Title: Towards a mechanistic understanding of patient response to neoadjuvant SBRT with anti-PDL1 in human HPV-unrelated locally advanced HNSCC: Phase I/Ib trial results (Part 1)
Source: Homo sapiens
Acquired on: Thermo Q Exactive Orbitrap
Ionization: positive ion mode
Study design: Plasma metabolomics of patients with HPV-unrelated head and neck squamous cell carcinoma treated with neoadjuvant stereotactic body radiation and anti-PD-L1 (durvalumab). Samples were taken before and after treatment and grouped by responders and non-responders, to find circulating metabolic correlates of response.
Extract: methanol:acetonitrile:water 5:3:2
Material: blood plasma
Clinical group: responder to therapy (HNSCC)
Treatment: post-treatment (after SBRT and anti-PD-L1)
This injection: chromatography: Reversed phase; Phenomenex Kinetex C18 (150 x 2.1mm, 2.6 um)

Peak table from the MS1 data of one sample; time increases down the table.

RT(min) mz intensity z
0.78 379.899 9.2e4 -
0.78 117.102 7.6e4 -
0.78 189.087 4.5e4 -
0.78 89.072 4.0e4 -
0.78 144.982 3.0e4 -
0.78 182.117 2.9e4 -
0.78 235.133 2.9e4 -
0.78 225.184 2.6e4 -
0.78 322.948 3.3e5 -
0.78 147.056 2.4e5 -
0.78 298.948 1.6e5 -
0.78 272.007 1.1e5 -
0.78 582.206 8.7e4 1
0.78 276.986 7.9e4 -
0.78 72.045 7.8e4 -
0.78 233.982 6.5e4 -
0.78 313.948 6.5e4 -
0.78 174.953 5.1e4 -
0.78 168.102 4.4e4 -
0.78 321.998 4.1e4 -
0.78 116.043 3.2e4 -
0.79 283.919 2.9e5 -
0.79 332.977 1.2e5 -
0.79 324.945 1.0e5 -
0.79 108.045 1.0e5 -
0.79 508.188 9.2e4 1
0.79 434.169 8.0e4 -
0.79 232.953 7.9e4 -
0.79 317.899 6.9e4 -
0.79 334.925 6.8e4 -
0.79 139.112 6.8e4 -
0.79 277.972 5.6e4 -
0.79 279.927 5.4e4 -
0.79 300.946 5.2e4 -
0.79 324.216 5.2e4 -
0.79 153.127 4.9e4 -
0.79 198.992 4.6e4 -
0.79 264.180 4.5e4 -
0.79 71.050 4.0e4 -
0.79 199.133 3.7e4 -
